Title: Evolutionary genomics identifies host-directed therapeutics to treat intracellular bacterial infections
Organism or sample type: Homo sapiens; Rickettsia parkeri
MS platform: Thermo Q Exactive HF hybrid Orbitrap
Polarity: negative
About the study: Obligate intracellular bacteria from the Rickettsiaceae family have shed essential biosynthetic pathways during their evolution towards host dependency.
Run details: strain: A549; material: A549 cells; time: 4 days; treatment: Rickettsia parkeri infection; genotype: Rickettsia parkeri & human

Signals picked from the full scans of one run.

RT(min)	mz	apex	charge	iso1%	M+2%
8.78	168.028	2.3e5	-	-	-
8.78	449.105	1.7e5	-	-	-
8.78	337.063	1.7e5	-	-	-
8.78	530.167	1.5e5	-	-	-
8.78	145.550	1.3e5	-	-	-
8.78	298.033	1.0e5	-	-	-
8.78	244.023	1.2e6	-	-	-
8.78	347.018	9.9e5	1	14	15
8.78	318.100	7.3e5	1	11	-
8.78	245.971	5.5e5	-	-	-
8.78	134.018	4.6e5	-	-	-
8.78	184.986	4.3e5	-	-	-
8.78	266.005	2.9e5	-	-	-
8.78	156.067	2.8e5	-	-	-
8.78	517.016	2.3e5	-	-	-
8.78	186.934	1.8e5	-	-	-
8.78	289.993	1.5e5	-	-	-
8.78	129.019	1.4e5	-	-	-
8.78	297.942	1.4e5	-	-	-
8.78	146.544	1.4e5	-	-	-
8.78	91.059	1.3e5	-	-	-
8.78	205.035	1.3e5	-	-	-
8.78	246.968	1.2e5	-	-	-
8.78	231.868	1.1e5	-	-	-
8.78	216.099	1.1e5	-	-	-
8.78	508.024	1.0e5	-	-	-
8.78	467.940	1.0e5	-	-	-
8.79	229.937	5.2e5	-	-	-
8.79	286.974	5.2e5	-	-	-
8.79	168.952	2.5e5	-	-	-
8.79	369.000	1.2e5	-	-	-
8.79	147.030	1.1e5	-	-	-
8.79	147.046	1.0e5	-	-	-
8.80	192.023	3.4e5	1	21	-
8.80	115.040	1.1e5	-	-	-
8.80	365.049	1.0e6	1	13	-
8.80	243.027	2.6e5	-	-	-
8.80	116.035	1.9e5	-	-	-
8.80	101.024	1.5e5	-	-	-
8.80	124.040	1.1e5	-	-	-
8.81	321.141	8.1e5	1	15	-
8.81	375.061	2.1e5	-	-	-
8.81	286.188	2.0e5	-	-	-
8.82	343.123	2.4e5	-	-	-
8.82	324.160	1.9e5	-	-	-
8.82	121.029	1.7e5	-	-	-
8.82	389.097	1.1e5	-	-	-
8.82	236.015	1.0e5	-	-	-
8.83	349.184	5.8e5	-	-	-
8.83	272.065	5.4e5	-	-	-
8.83	366.068	1.8e5	-	-	-
8.83	267.146	1.7e5	-	-	-
8.83	175.085	1.6e5	-	-	-
8.83	298.807	1.6e5	-	-	-
8.83	175.072	7.2e5	1	8	-
8.83	219.099	5.9e5	1	12	-
8.83	242.076	4.0e5	-	-	-
8.83	421.066	1.9e5	-	-	-
8.83	371.166	1.2e5	-	-	-
8.83	237.084	1.1e5	-	-	-
8.83	96.988	1.1e5	-	-	-
8.84	210.065	2.8e5	-	-	-
8.84	181.132	2.7e5	-	-	-
8.84	249.025	2.2e5	-	-	-
8.84	320.019	2.1e5	-	-	-
8.84	326.109	1.5e5	-	-	-
8.84	355.136	1.0e5	-	-	-
8.85	349.054	2.5e5	-	-	-
8.85	236.978	2.2e5	-	-	-
8.85	268.916	1.4e5	-	-	-
8.85	354.152	1.3e5	-	-	-
8.85	228.070	1.3e5	-	-	-
8.85	277.033	1.4e5	-	-	-
8.86	136.863	1.1e6	-	-	-
8.86	242.052	8.3e5	1	6	-
8.86	293.049	2.4e5	-	-	-
8.86	202.083	1.8e5	-	-	-
8.86	138.860	1.5e5	-	-	-
8.86	389.145	1.3e5	-	-	-
8.86	272.992	1.2e5	-	-	-
8.87	394.112	2.3e5	-	-	-
8.87	384.047	2.1e5	-	-	-
8.88	282.036	2.7e5	-	-	-
8.88	312.026	2.3e5	-	-	-
8.88	91.020	2.0e5	-	-	-
8.88	334.008	1.0e5	-	-	-
8.89	126.905	7.6e5	-	-	-
8.89	75.009	1.7e5	-	-	-
8.89	313.973	1.6e5	-	-	-
8.89	180.973	1.5e5	-	-	-
8.89	320.091	1.3e5	-	-	-
8.89	102.957	1.1e5	-	-	-
8.90	61.988	1.0e6	-	-	-
8.90	478.097	3.1e5	1	18	-
8.90	391.110	1.3e5	-	-	-
8.90	195.003	1.2e5	-	-	-
8.90	258.916	1.2e5	-	-	-
8.90	164.957	2.2e5	-	-	-
8.90	406.076	1.3e5	-	-	-
8.90	504.157	1.2e5	-	-	-
8.91	91.019	2.8e5	-	-	-
8.91	196.894	1.5e5	-	-	-
8.91	164.836	1.1e5	-	-	-
8.91	523.154	1.0e5	-	-	-
8.92	160.842	3.8e5	-	-	-
8.92	162.839	3.5e5	-	-	-
8.92	344.075	3.2e5	1	16	37
8.92	387.082	1.0e5	-	-	-
8.92	286.188	1.2e5	-	-	-
8.92	371.095	1.2e5	-	-	-
8.93	78.959	3.1e5	-	-	-
8.93	168.982	1.3e5	-	-	-
8.94	400.080	3.0e5	1	17	-
8.94	476.075	2.4e5	1	11	-
8.94	548.096	1.4e5	-	-	-
8.95	90.987	2.4e5	-	-	-
8.95	89.025	1.0e6	-	-	-
8.95	201.136	9.6e5	1	9	-
8.95	126.905	6.8e5	-	-	-
8.96	379.083	2.2e5	-	-	-
8.97	377.086	7.1e5	-	-	-
8.97	439.086	1.0e5	-	-	-
8.97	387.115	9.6e5	1	14	3
8.97	288.120	8.3e5	1	12	-
8.97	404.105	3.6e5	1	16	-
8.97	175.072	2.1e5	-	-	-
8.97	511.107	1.1e5	1	27	-
8.97	310.103	1.0e5	-	-	-
8.98	537.167	1.4e5	1	22	-
8.98	248.922	1.1e5	-	-	-
8.99	238.994	2.2e5	-	-	-
8.99	513.123	1.9e5	1	18	-
8.99	221.903	1.7e5	-	-	-
9.00	270.931	1.5e5	-	-	-
9.00	406.121	1.0e5	-	-	-
9.00	131.046	3.1e5	-	-	-
9.00	268.983	2.4e5	-	-	-
9.00	301.033	1.8e5	-	-	-
9.00	389.131	1.6e5	1	20	-
9.00	381.098	1.5e5	1	12	-
9.01	367.065	6.5e5	-	-	-
9.01	518.070	5.2e5	1	15	-
9.01	444.033	4.6e5	1	12	-
9.01	341.004	4.3e5	1	6	-
9.01	343.020	4.2e5	1	7	-
9.01	414.043	3.5e5	1	10	-
9.01	480.113	1.7e5	1	19	-
9.01	492.076	1.6e5	-	-	-
9.01	466.015	1.4e5	-	-	-
9.01	111.009	1.2e5	-	-	-
9.02	167.997	9.2e5	-	-	-
9.02	693.119	2.2e5	1	24	-
9.02	516.054	1.8e5	-	-	-
9.02	445.980	1.5e5	-	-	-
9.02	542.114	1.3e5	-	-	-
9.02	305.028	1.1e5	-	-	-
9.02	86.514	1.0e5	-	-	-
9.03	203.067	7.9e5	1	6	-
9.03	237.019	1.6e5	-	-	-
9.03	675.122	1.5e5	-	-	-
9.03	426.036	1.0e5	-	-	-
9.03	478.090	1.3e6	1	16	-
9.04	153.000	5.4e5	-	-	-
9.05	476.075	1.1e6	1	17	-
9.05	359.996	5.7e5	1	18	18
9.05	447.004	2.1e5	-	-	-
9.05	502.135	1.7e5	-	-	-
9.05	288.066	1.6e5	-	-	-
9.05	111.009	1.3e5	-	-	-
9.05	76.520	1.0e6	-	-	-
9.05	272.089	8.6e5	1	12	-
9.05	76.521	8.2e5	-	-	-
9.05	635.143	4.3e5	1	23	-
9.05	217.083	3.6e5	-	-	-
9.05	667.081	2.5e5	1	29	25
9.05	68.130	1.3e5	-	-	-
9.05	143.046	1.1e5	-	-	-
9.06	328.058	1.0e6	1	12	7
9.06	404.053	8.9e5	1	17	-
9.06	536.096	4.0e5	1	21	-
9.06	177.034	1.7e5	-	-	-
9.06	76.770	1.1e5	-	-	-
9.07	249.055	5.1e5	-	-	-
9.07	233.155	2.5e5	-	-	-
9.07	244.952	2.1e5	-	-	-
9.07	134.047	1.9e5	-	-	-
9.07	118.515	1.5e5	-	-	-
9.07	118.518	1.0e5	-	-	-
9.08	90.988	2.6e5	-	-	-
9.08	417.037	2.5e5	-	-	-
9.08	247.093	2.3e5	-	-	-
9.08	75.009	2.3e5	-	-	-
9.08	91.020	2.2e5	-	-	-
9.08	180.973	1.7e5	-	-	-
9.08	415.076	1.5e5	-	-	-
9.08	336.973	1.0e6	1	6	-
9.08	488.045	8.7e5	1	16	-
9.08	338.989	5.9e5	1	12	-
9.08	514.038	5.4e5	1	15	-
9.08	361.018	4.0e5	-	-	-
9.08	114.056	3.5e5	-	-	-
9.08	397.065	3.1e5	1	18	-
9.08	286.188	2.3e5	-	-	-
9.08	266.900	2.1e5	-	-	-
9.08	496.041	1.9e5	-	-	-
9.08	138.980	1.1e5	-	-	-
9.08	527.978	1.0e5	-	-	-
9.09	445.158	5.0e5	1	20	-
9.09	148.964	5.0e5	-	-	-
9.09	630.113	4.1e5	1	30	-
9.09	300.997	3.8e5	1	9	-
9.09	261.898	3.2e5	-	-	-
9.09	511.107	1.1e5	-	-	-
9.10	83.740	1.9e5	-	-	-
9.10	83.741	1.5e5	-	-	-
9.10	188.957	1.3e5	-	-	-
9.10	246.941	3.7e5	-	-	-
9.11	647.065	5.2e5	1	18	-
9.11	359.002	4.4e5	-	-	-
9.11	553.048	2.7e5	-	-	-
9.11	91.019	2.7e5	-	-	-
9.11	391.016	2.6e5	-	-	-
9.11	422.953	1.6e5	-	-	-
9.11	307.903	1.5e5	-	-	-
9.11	352.968	1.1e5	-	-	-
9.11	670.092	1.1e5	-	-	-
9.12	193.035	2.9e5	-	-	-
9.12	80.758	1.5e5	-	-	-
9.12	292.167	1.4e5	-	-	-
9.12	80.759	1.2e5	-	-	-
9.12	415.022	1.1e5	-	-	-
9.12	111.020	1.1e5	-	-	-
9.12	555.315	1.0e5	-	-	-
9.13	132.868	8.0e5	-	-	-
9.13	134.865	5.5e5	-	-	-
9.13	131.046	2.5e5	-	-	-
9.13	136.863	2.1e5	-	-	-
9.13	216.099	1.1e5	-	-	-
9.13	190.036	1.1e5	-	-	-
9.13	411.130	5.2e5	-	-	-
9.13	154.027	4.4e5	-	-	-
9.13	258.182	2.3e5	-	-	-
9.13	218.035	1.9e5	-	-	-
9.14	463.102	4.5e5	-	-	-
9.14	561.079	3.6e5	-	-	-
9.14	91.006	2.4e5	-	-	-
9.15	362.929	5.4e5	-	-	-
9.15	259.022	3.8e5	-	-	-
9.15	196.894	3.7e5	-	-	-
9.15	404.053	3.3e5	-	-	-
9.15	769.921	1.2e6	-	-	-
9.15	424.966	9.6e5	-	-	-
9.15	867.898	5.7e5	-	-	-
9.16	782.808	1.1e6	-	-	-
9.16	840.311	3.8e5	-	-	-
9.16	194.181	3.7e5	-	-	-
9.17	490.881	6.5e5	-	-	-
9.17	97.727	4.2e5	-	-	-
9.17	742.334	3.6e5	-	-	-
9.17	79.967	3.5e5	-	-	-
9.18	132.946	1.0e6	-	-	-
9.18	88.040	7.6e5	-	-	-
9.18	791.322	6.2e5	-	-	-
9.18	880.786	5.0e5	-	-	-
9.18	118.444	3.2e5	-	-	-
9.19	97.726	4.8e5	-	-	-
9.19	62.964	4.5e5	-	-	-
9.19	134.943	3.9e5	-	-	-
9.19	80.963	6.7e5	-	-	-
9.20	314.905	1.3e6	-	-	-
9.20	97.239	6.3e5	-	-	-
9.20	96.701	5.9e5	-	-	-
9.20	195.716	4.9e5	-	-	-
9.20	510.859	4.1e5	-	-	-
9.22	87.008	3.4e5	-	-	-
9.23	176.927	5.5e5	-	-	-
9.23	97.239	5.2e5	-	-	-
9.24	275.088	3.1e5	-	-	-
9.24	177.940	2.2e5	-	-	-
9.25	347.040	8.4e5	-	-	-
9.25	445.017	6.1e5	-	-	-
9.25	189.052	5.4e5	-	-	-
9.25	152.002	3.4e5	-	-	-
9.25	62.964	2.7e5	-	-	-
9.25	229.067	2.5e5	-	-	-
9.26	412.882	1.2e6	-	-	-
9.26	176.894	8.7e5	-	-	-
9.26	78.947	6.6e5	-	-	-
9.26	261.038	2.6e5	-	-	-
9.26	228.070	2.4e5	-	-	-
9.26	209.024	6.4e5	-	-	-
9.26	346.843	4.3e5	-	-	-
9.26	294.871	4.0e5	-	-	-
9.26	426.022	2.4e5	-	-	-
9.26	242.900	2.3e5	-	-	-
9.27	791.322	3.5e5	-	-	-
9.27	90.988	2.9e5	-	-	-
9.27	266.968	2.5e5	-	-	-
9.28	434.864	2.0e5	-	-	-
9.29	117.019	1.8e5	-	-	-
9.29	444.820	4.4e5	-	-	-
9.30	97.239	2.9e5	-	-	-
9.30	272.173	2.3e5	-	-	-
9.30	512.823	1.8e5	-	-	-
9.30	391.044	1.4e5	-	-	-
9.32	194.893	9.8e5	-	-	-
9.32	424.966	3.2e5	-	-	-
9.33	176.977	4.1e5	-	-	-
9.33	308.099	1.9e5	-	-	-
9.35	261.073	4.2e5	-	-	-
9.35	292.826	3.2e5	-	-	-
9.35	236.077	2.2e5	-	-	-
9.36	244.166	5.8e5	-	-	-
9.36	329.021	5.7e5	-	-	-
9.36	608.837	1.7e5	-	-	-
9.36	342.143	1.3e5	-	-	-
9.36	122.025	1.2e5	-	-	-
9.37	253.050	2.6e5	-	-	-
9.37	426.998	2.6e5	-	-	-
9.38	247.094	1.2e6	1	7	-
9.38	307.115	4.6e5	-	-	-
9.38	345.071	3.3e5	-	-	-
9.38	78.972	2.5e5	-	-	-
9.38	405.092	2.4e5	-	-	-
9.38	292.908	1.7e5	-	-	-
9.38	642.165	1.5e5	-	-	-
9.38	168.991	1.3e5	-	-	-
9.38	590.194	1.3e5	-	-	-
9.38	152.905	1.2e5	-	-	-
9.39	196.894	7.3e5	-	-	-
9.39	90.988	2.5e5	-	-	-
9.39	219.062	1.7e5	-	-	-
9.39	769.921	1.1e5	-	-	-
9.40	233.078	3.1e5	-	-	-
9.41	275.088	7.8e5	1	15	-
9.41	194.995	5.3e5	-	-	-
9.41	373.065	2.8e5	-	-	-
9.41	203.067	1.8e5	-	-	-
9.41	270.157	1.4e5	-	-	-
9.41	164.957	1.2e6	-	-	-
9.41	252.039	8.5e5	-	-	-
9.41	398.026	7.1e5	1	10	-
9.41	249.146	3.6e5	-	-	-
9.41	176.978	1.8e5	-	-	-
9.41	117.019	1.6e5	-	-	-
9.41	301.117	1.5e5	-	-	-
9.41	336.888	1.2e5	-	-	-
9.41	284.916	1.2e5	-	-	-
9.42	155.065	4.5e5	-	-	-
9.42	304.115	4.5e5	-	-	-
9.42	132.030	2.7e5	-	-	-
9.42	402.092	1.4e5	-	-	-
9.42	198.895	1.3e5	-	-	-
9.42	176.894	1.1e5	-	-	-
9.43	191.067	4.4e5	-	-	-
9.43	496.003	1.8e5	-	-	-
9.44	194.998	4.9e5	-	-	-
9.44	386.033	1.8e5	-	-	-
9.44	194.898	4.5e5	-	-	-
9.44	138.985	1.5e5	-	-	-
9.45	138.860	1.2e5	-	-	-
9.45	706.814	1.0e5	-	-	-
9.46	89.024	1.3e6	-	-	-
9.46	280.104	1.1e6	1	10	-
9.46	154.975	8.7e5	-	-	-
9.46	378.081	5.4e5	-	-	-
9.46	252.952	4.2e5	-	-	-
9.46	91.019	2.7e5	-	-	-
9.46	350.929	1.7e5	-	-	-
9.46	288.997	1.3e5	-	-	-
9.46	231.027	1.0e5	-	-	-
9.47	590.194	1.2e5	-	-	-
9.47	124.040	1.2e5	-	-	-
9.47	91.000	1.1e5	-	-	-
9.48	96.953	1.3e6	-	-	-
9.48	96.988	1.1e6	-	-	-
9.48	136.863	6.9e5	-	-	-
9.48	96.973	4.9e5	-	-	-
9.48	474.079	2.5e5	-	-	-
9.49	179.142	8.6e5	-	-	-
9.49	271.081	6.7e5	-	-	-
9.49	189.052	5.0e5	-	-	-
9.49	278.125	5.0e5	-	-	-
9.49	287.029	4.6e5	-	-	-
9.49	467.035	3.3e5	-	-	-
9.49	138.126	3.0e5	-	-	-
9.49	369.058	2.4e5	-	-	-
9.49	376.102	2.3e5	-	-	-
9.49	565.013	2.0e5	-	-	-
9.49	572.056	2.0e5	-	-	-
9.49	277.119	1.5e5	-	-	-
9.50	171.041	7.2e5	-	-	-
9.50	131.082	3.6e5	-	-	-
9.50	261.073	2.4e5	-	-	-
9.50	359.050	1.0e5	-	-	-
9.51	96.987	1.3e6	-	-	-
9.51	194.995	2.6e5	-	-	-
9.51	260.089	1.3e5	-	-	-
9.52	237.898	3.0e5	-	-	-
9.53	96.951	8.2e5	-	-	-
